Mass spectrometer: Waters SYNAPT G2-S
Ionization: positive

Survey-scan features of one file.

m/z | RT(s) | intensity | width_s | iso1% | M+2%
758.005 | 673 | 2.1e3 | 5 | - | -
755.530 | 673 | 1.8e3 | 5 | - | -
834.752 | 673 | 1.2e3 | 209 | - | -
842.673 | 673 | 7.5e2 | 36 | - | -
738.469 | 674 | 2.2e3 | 7 | 91 | -
503.652 | 674 | 1.7e3 | 4 | - | -
177.077 | 674 | 9.2e2 | 97 | - | -
803.656 | 674 | 8.5e2 | 34 | - | -
244.130 | 674 | 7.9e2 | 36 | - | -
162.088 | 674 | 7.4e2 | 12 | - | -
164.102 | 675 | 1.2e3 | 66 | - | -
833.686 | 675 | 1.1e3 | 50 | - | -
547.472 | 675 | 7.7e2 | 37 | - | -
705.982 | 676 | 1.2e3 | 84 | - | -
875.614 | 676 | 1.0e3 | 105 | - | -
201.112 | 676 | 8.6e2 | 47 | - | -
691.492 | 676 | 8.6e2 | 48 | - | -
680.978 | 677 | 2.0e3 | 5 | 104 | -
684.472 | 677 | 9.3e2 | 61 | - | -
385.234 | 679 | 2.7e3 | 6 | - | -
647.417 | 679 | 1.9e3 | 5 | - | -
639.429 | 679 | 1.8e3 | 5 | 107 | -
339.289 | 679 | 1.2e3 | 119 | - | -
222.135 | 679 | 9.1e2 | 95 | - | -
816.653 | 679 | 8.7e2 | 26 | - | -
614.939 | 680 | 3.2e3 | 6 | 77 | -
617.417 | 680 | 1.9e3 | 5 | - | -
796.737 | 680 | 1.2e3 | 62 | - | -
255.134 | 680 | 8.2e2 | 40 | - | -
126.066 | 680 | 7.4e2 | 44 | - | -
595.910 | 681 | 1.4e3 | 4 | - | -
272.161 | 681 | 8.3e2 | 43 | - | -
570.914 | 682 | 3.0e3 | 5 | 64 | -
1161.745 | 682 | 1.7e3 | 4 | - | -
573.389 | 682 | 1.5e3 | 4 | - | -
581.376 | 682 | 1.5e3 | 4 | - | -
548.899 | 683 | 2.1e3 | 4 | - | -
913.751 | 683 | 9.4e2 | 60 | - | -
706.510 | 683 | 8.6e2 | 5 | - | -
562.366 | 685 | 3.1e3 | 4 | 66 | -
335.125 | 685 | 9.5e2 | 30 | - | -
205.109 | 685 | 8.0e2 | 59 | - | -
548.341 | 686 | 3.2e3 | 4 | 61 | -
535.399 | 686 | 2.5e3 | 6 | - | -
556.329 | 686 | 1.8e3 | 4 | - | -
540.355 | 686 | 1.8e3 | 4 | - | -
823.756 | 686 | 1.3e3 | 34 | 82 | -
171.099 | 686 | 7.9e2 | 43 | - | -
244.131 | 687 | 8.2e2 | 37 | - | -
341.304 | 688 | 1.5e3 | 8 | - | -
154.116 | 688 | 1.3e3 | 214 | - | -
580.536 | 688 | 1.2e3 | 191 | - | -
672.926 | 689 | 1.2e3 | 30 | - | -
139.098 | 690 | 2.9e3 | 214 | - | -
605.547 | 690 | 1.9e3 | 215 | - | -
561.486 | 690 | 1.3e3 | 214 | - | -
191.111 | 690 | 8.4e2 | 45 | - | -
911.702 | 690 | 7.3e2 | 6 | - | -
817.714 | 690 | 7.0e2 | 26 | - | -
591.533 | 691 | 1.4e3 | 212 | - | -
858.753 | 691 | 8.6e2 | 44 | - | -
139.050 | 691 | 8.0e2 | 39 | - | -
338.341 | 691 | 6.9e2 | 6 | - | -
601.518 | 692 | 2.6e3 | 215 | - | -
813.690 | 692 | 2.2e3 | 169 | - | -
166.098 | 692 | 1.7e3 | 217 | - | -
848.768 | 692 | 1.5e3 | 204 | 66 | -
1093.236 | 692 | 1.4e3 | 208 | - | -
716.952 | 692 | 8.6e2 | 18 | - | -
210.171 | 692 | 8.1e2 | 34 | - | -
637.391 | 692 | 7.6e2 | 18 | - | -
146.071 | 693 | 1.3e3 | 209 | - | -
589.518 | 693 | 1.2e3 | 134 | - | -
747.552 | 693 | 9.7e2 | 45 | - | -
886.683 | 693 | 8.8e2 | 9 | - | -
913.758 | 694 | 9.9e2 | 24 | - | -
735.987 | 694 | 8.1e2 | 18 | - | -
912.742 | 694 | 8.0e2 | 38 | - | -
186.077 | 694 | 7.7e2 | 42 | - | -
192.088 | 694 | 7.4e2 | 31 | - | -
184.073 | 694 | 7.4e2 | 14 | - | -
273.166 | 694 | 6.7e2 | 7 | - | -
138.066 | 695 | 1.2e3 | 215 | - | -
284.294 | 695 | 1.1e3 | 5 | - | -
885.779 | 695 | 9.2e2 | 210 | - | -
901.758 | 695 | 9.1e2 | 45 | - | -
148.961 | 695 | 7.9e2 | 17 | - | -
681.993 | 695 | 7.7e2 | 13 | - | -
815.613 | 695 | 7.3e2 | 7 | - | -
836.767 | 696 | 1.4e3 | 206 | - | -
139.087 | 696 | 8.0e2 | 6 | - | -
177.126 | 696 | 7.9e2 | 11 | - | -
858.638 | 696 | 7.5e2 | 20 | - | -
825.692 | 696 | 7.4e2 | 11 | - | -
913.722 | 696 | 6.9e2 | 9 | - | -
691.491 | 696 | 6.9e2 | 9 | - | -
113.108 | 698 | 8.2e2 | 14 | - | -
136.074 | 698 | 8.1e2 | 14 | - | -
903.736 | 698 | 7.5e2 | 13 | - | -
207.137 | 698 | 6.5e2 | 22 | - | -
